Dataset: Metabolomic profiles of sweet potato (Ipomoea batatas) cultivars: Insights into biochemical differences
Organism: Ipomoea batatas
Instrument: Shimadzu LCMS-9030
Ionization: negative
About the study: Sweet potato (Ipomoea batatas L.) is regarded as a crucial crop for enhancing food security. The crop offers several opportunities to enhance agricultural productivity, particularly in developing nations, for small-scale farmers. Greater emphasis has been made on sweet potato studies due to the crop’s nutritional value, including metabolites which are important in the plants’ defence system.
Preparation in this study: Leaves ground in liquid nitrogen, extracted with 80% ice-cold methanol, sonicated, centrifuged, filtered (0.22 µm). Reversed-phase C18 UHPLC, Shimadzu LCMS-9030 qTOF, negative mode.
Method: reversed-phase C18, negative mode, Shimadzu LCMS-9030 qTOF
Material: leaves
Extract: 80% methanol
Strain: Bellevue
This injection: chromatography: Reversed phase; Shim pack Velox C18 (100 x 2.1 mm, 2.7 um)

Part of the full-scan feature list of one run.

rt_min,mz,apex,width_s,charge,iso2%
7.69,445.7025,2.8e3,1,-,-
7.69,555.6339,1.9e3,1,-,-
7.69,951.5001,1.8e3,5,1,-
7.69,483.3798,1.4e3,9,2,-
7.69,555.8294,1.3e3,2,-,-
7.69,556.5250,1.3e3,2,-,-
7.69,483.5461,1.1e3,5,3,-
7.69,483.7829,1.1e3,2,-,-
7.69,555.5137,9.8e2,3,2,-
7.70,929.5177,1.1e3,5,1,-
7.70,481.8718,1.0e3,2,-,-
7.70,445.3866,3.8e3,6,-,-
7.70,481.3903,3.1e3,8,-,-
7.70,445.4512,1.5e3,3,-,-
7.70,445.5121,1.2e3,2,-,-
7.71,965.5390,2.3e3,5,-,-
7.71,987.5210,1.0e3,5,-,-
7.71,255.1790,1.8e3,3,-,-
7.71,556.0918,1.2e3,2,-,-
7.72,967.5548,2.0e3,5,1,-
7.72,445.4641,1.9e3,1,-,-
7.72,483.5149,1.8e3,4,-,-
7.72,582.4147,1.2e3,4,-,-
7.72,966.5430,1.2e3,7,-,-
7.72,453.2826,1.6e3,9,-,-
7.72,555.9947,1.1e3,2,-,-
7.72,581.6183,1.8e3,2,-,-
7.72,445.8207,1.4e3,1,-,-
7.72,556.1538,1.2e3,4,-,-
7.72,555.7960,1.1e3,2,-,-
7.72,445.7738,9.4e2,2,-,-
7.73,582.4431,2.7e3,2,1,-
7.73,555.1903,2.2e3,2,-,-
7.73,555.5434,1.8e3,3,-,-
7.73,483.7532,1.1e3,4,-,-
7.73,484.5844,1.0e3,5,2,-
7.73,445.7289,9.2e2,3,3,-
7.73,445.7429,1.3e3,2,-,-
7.73,585.3079,1.2e3,4,-,-
7.73,581.5174,1.1e3,1,-,-
7.74,483.4873,1.1e3,2,2,-
7.74,445.8512,1.0e3,2,-,-
7.74,482.4049,9.4e2,3,-,-
7.74,445.3622,2.5e3,3,-,-
7.74,572.2938,1.8e3,7,-,-
7.74,555.7745,1.2e3,2,-,-
7.74,484.4198,1.4e3,4,-,-
7.75,582.4686,2.0e3,4,-,-
7.75,555.1248,1.5e3,2,-,-
7.75,255.1714,1.4e3,2,-,-
7.75,833.5207,1.3e3,12,-,-
7.75,445.3366,1.1e3,3,-,-
7.75,582.5317,1.1e3,2,-,-
7.75,583.0564,9.8e2,5,-,-
7.75,483.5975,9.7e2,2,3,-
7.75,619.2485,9.2e2,6,-,-
7.75,446.3737,1.3e3,4,-,-
7.75,583.0305,1.3e3,2,-,-
7.75,581.5338,1.2e3,4,-,-
7.75,581.5644,1.9e3,3,-,-
7.75,483.7968,9.5e2,1,-,-
7.76,607.2579,2.8e3,4,1,-
7.76,484.4082,2.0e3,2,2,-
7.76,581.7110,1.8e3,1,-,-
7.76,445.7625,1.3e3,1,-,-
7.76,581.6249,1.1e3,2,-,-
7.76,445.4663,1.1e3,1,-,-
7.76,484.7974,9.9e2,6,-,-
7.76,582.9096,9.5e2,6,-,-
7.77,556.1473,1.2e3,2,-,-
7.77,687.4905,9.7e2,14,-,-
7.77,445.3862,1.6e3,2,-,-
7.77,255.1756,1.3e3,3,-,-
7.77,582.2422,1.3e3,2,-,-
7.77,483.7564,9.3e2,1,-,-
7.77,582.1307,1.4e3,2,-,-
7.77,533.2895,1.1e3,11,-,-
7.77,483.4555,9.9e2,3,-,-
7.78,615.2934,1.8e3,5,-,-
7.78,555.4194,2.5e3,1,-,-
7.78,583.4301,1.7e3,1,-,-
7.78,484.3881,1.2e3,2,-,-
7.78,581.6081,1.0e3,3,-,-
7.78,581.8826,1.6e3,2,-,-
7.78,535.3865,1.4e3,10,1,-
7.79,582.4518,2.5e3,5,-,-
7.79,447.3780,2.3e3,2,-,-
7.79,549.3112,3.6e3,9,-,-
7.79,582.1183,1.4e3,5,-,-
7.79,581.8990,1.1e3,3,-,-
7.79,581.8318,1.1e3,2,-,-
7.79,581.9927,9.3e2,1,-,-
7.79,582.1514,1.8e3,3,-,-
7.79,585.3044,1.2e3,10,-,-
7.79,582.9425,9.8e2,7,-,-
7.80,447.6084,1.1e3,2,-,-
7.80,647.2311,2.5e3,8,1,-
7.80,581.5547,1.5e3,2,-,-
7.80,583.4322,1.2e3,2,-,-
7.80,583.0623,1.0e3,2,-,-
